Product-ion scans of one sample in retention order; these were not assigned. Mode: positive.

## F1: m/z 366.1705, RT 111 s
  92.0252 -> 0.059
  106.9705 -> 0.048
  109.0424 -> 0.057
  111.9953 -> 0.053
  120.9704 -> 0.051
  122.0814 -> 0.799
  138.0725 -> 0.055
  143.8685 -> 0.052
  172.1854 -> 0.069
  181.0975 -> 0.078
  185.9599 -> 0.064
  202.1586 -> 0.136
  204.2149 -> 0.071
  206.7784 -> 0.061
  217.2669 -> 0.062
  228.7797 -> 0.072
  245.0953 -> 1.000
  256.9755 -> 0.051
  257.0123 -> 0.063
  279.3145 -> 0.052
  284.0657 -> 0.274
  294.2392 -> 0.048
  305.8457 -> 0.052
  307.1787 -> 0.048
  329.1106 -> 0.066
  355.8843 -> 0.053
  361.3359 -> 0.067

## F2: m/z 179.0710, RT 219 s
  52.0296 -> 0.024
  57.0074 -> 0.025
  57.0700 -> 0.043
  64.0497 -> 0.021
  66.0254 -> 0.023
  83.9795 -> 0.023
  116.9692 -> 0.024
  136.0759 -> 0.093
  155.0188 -> 0.043
  156.0543 -> 0.377
  158.9966 -> 0.091
  165.0595 -> 1.000
  173.0297 -> 0.041
  173.1687 -> 0.037
  176.0840 -> 0.023
  177.0070 -> 0.104

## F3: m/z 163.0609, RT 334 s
  89.0602 -> 0.946
  93.9284 -> 0.539
  118.0641 -> 0.546
  119.0374 -> 0.547
  120.0812 -> 0.623
  134.0818 -> 1.000

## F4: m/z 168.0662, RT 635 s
  84.9602 -> 1.000
  102.9707 -> 0.071
  125.9868 -> 0.385
  143.9974 -> 0.409
  162.0081 -> 0.067
  168.0662 -> 0.157

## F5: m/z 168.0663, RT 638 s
  84.9602 -> 1.000
  102.9709 -> 0.048
  125.9868 -> 0.419
  143.9974 -> 0.390
  162.0082 -> 0.069
  168.0662 -> 0.167

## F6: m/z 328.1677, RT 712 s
  94.9654 -> 0.027
  98.9846 -> 0.050
  112.0115 -> 0.021
  157.0521 -> 0.021
  162.8306 -> 0.025
  174.9931 -> 0.039
  177.2088 -> 0.022
  187.0626 -> 0.024
  193.8172 -> 0.021
  199.1321 -> 0.040
  202.1137 -> 0.029
  202.1639 -> 0.049
  210.0606 -> 0.025
  228.7749 -> 0.028
  239.9443 -> 0.023
  240.8227 -> 0.021
  246.2928 -> 0.023
  251.0010 -> 0.039
  252.0259 -> 0.034
  252.9991 -> 0.064
  256.9265 -> 0.025
  257.0497 -> 0.022
  257.0823 -> 0.021
  268.2276 -> 0.023
  274.9893 -> 0.021
  283.1448 -> 0.029
  284.0663 -> 0.098
  295.8707 -> 0.023
  300.1715 -> 1.000
  301.1752 -> 0.164
  317.9595 -> 0.026

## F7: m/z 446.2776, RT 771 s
  124.0361 -> 0.031
  136.0625 -> 1.000
  143.8932 -> 0.034
  199.1152 -> 0.037
  202.1129 -> 0.043
  202.1650 -> 0.066
  226.7612 -> 0.032
  240.8322 -> 0.033
  252.0051 -> 0.039
  256.9334 -> 0.037
  256.9527 -> 0.042
  275.2016 -> 0.181
  284.0668 -> 0.132
  293.2114 -> 0.099
  318.2403 -> 0.027
  339.3463 -> 0.034
  361.7319 -> 0.032
  375.6989 -> 0.036
  376.1527 -> 0.035
  389.8401 -> 0.044
  389.8899 -> 0.052
  418.7288 -> 0.044
  422.4370 -> 0.035
  426.8676 -> 0.042

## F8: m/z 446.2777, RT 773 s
  111.1182 -> 0.029
  111.9356 -> 0.021
  113.0235 -> 0.025
  123.0047 -> 0.022
  132.9568 -> 0.026
  136.0624 -> 1.000
  140.9366 -> 0.023
  173.1593 -> 0.036
  202.1141 -> 0.021
  202.1626 -> 0.041
  206.8644 -> 0.022
  233.9682 -> 0.024
  250.9626 -> 0.021
  256.9601 -> 0.035
  257.0375 -> 0.034
  257.1716 -> 0.024
  275.2012 -> 0.177
  284.0669 -> 0.094
  289.0086 -> 0.023
  293.2116 -> 0.091
  311.1280 -> 0.024
  329.1485 -> 0.032
  329.2449 -> 0.026
  335.2023 -> 0.029
  375.1150 -> 0.022
  382.1196 -> 0.025
  389.2531 -> 0.049
  389.8698 -> 0.052
  418.7101 -> 0.037

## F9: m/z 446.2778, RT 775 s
  136.0625 -> 1.000
  161.1129 -> 0.029
  161.8258 -> 0.029
  161.9840 -> 0.029
  165.9954 -> 0.028
  177.8145 -> 0.029
  199.1250 -> 0.035
  202.1115 -> 0.032
  202.1634 -> 0.069
  230.1469 -> 0.032
  251.1638 -> 0.029
  252.0171 -> 0.058
  257.0347 -> 0.049
  257.0451 -> 0.046
  275.2016 -> 0.195
  284.0667 -> 0.110
  293.2112 -> 0.085
  294.8204 -> 0.033
  297.7021 -> 0.031
  329.1628 -> 0.032
  332.0194 -> 0.029
  344.2115 -> 0.032
  355.6743 -> 0.033
  363.8657 -> 0.028
  379.8018 -> 0.030
  387.9266 -> 0.032
  389.2529 -> 0.049
  389.9236 -> 0.074
  392.8593 -> 0.031
  414.9521 -> 0.027
  418.7244 -> 0.042

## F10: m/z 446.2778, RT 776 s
  122.8677 -> 0.028
  125.9731 -> 0.029
  136.0624 -> 1.000
  146.9799 -> 0.024
  158.9782 -> 0.027
  170.9994 -> 0.025
  202.1606 -> 0.042
  227.8855 -> 0.026
  232.8585 -> 0.031
  257.0025 -> 0.032
  257.1104 -> 0.026
  262.3101 -> 0.028
  270.7671 -> 0.023
  275.2011 -> 0.170
  284.0670 -> 0.096
  293.2122 -> 0.095
  330.1821 -> 0.045
  331.1661 -> 0.028
  332.6923 -> 0.028
  341.9102 -> 0.029
  348.9464 -> 0.023
  380.9353 -> 0.026
  389.2530 -> 0.046
  389.8071 -> 0.025
  389.8781 -> 0.083
  408.0901 -> 0.024
  410.2597 -> 0.036
  418.7366 -> 0.035

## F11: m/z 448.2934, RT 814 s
  110.9769 -> 0.028
  115.1565 -> 0.033
  136.0625 -> 1.000
  137.0659 -> 0.067
  139.1179 -> 0.029
  151.8892 -> 0.036
  202.1674 -> 0.054
  211.8105 -> 0.030
  239.8037 -> 0.033
  252.0207 -> 0.042
  256.8766 -> 0.038
  257.0090 -> 0.033
  257.1665 -> 0.033
  277.2173 -> 0.283
  278.2180 -> 0.031
  279.7956 -> 0.027
  284.0663 -> 0.107
  295.2275 -> 0.409
  296.2319 -> 0.066
  329.1728 -> 0.036
  368.1924 -> 0.029
  389.8666 -> 0.066
  389.8891 -> 0.037
  402.3571 -> 0.035
  403.7174 -> 0.031
  418.7316 -> 0.040

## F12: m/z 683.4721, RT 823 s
  199.1487 -> 0.025
  202.1601 -> 0.030
  257.0803 -> 0.021
  271.1395 -> 0.030
  284.0667 -> 0.043
  335.2081 -> 0.066
  353.2306 -> 1.000
  354.2205 -> 0.026
  371.2289 -> 0.390
  372.2324 -> 0.032
  389.8686 -> 0.024
  389.8888 -> 0.027
  448.0873 -> 0.022
  565.3609 -> 0.062
  645.2443 -> 0.032
  647.4389 -> 0.059

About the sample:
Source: Pseudonocardia
Study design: Actinobacteria isolated from ancient polar environments were cultured and their extracts profiled by LC-MS to assess specialized metabolite potential. Each isolate has two runs, and the study compares metabolite profiles across isolates and taxa.
Strain: KRD184
Data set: Awakening ancient polar Actinobacteria: diversity, evolution and specialized metabolite potential
Accession: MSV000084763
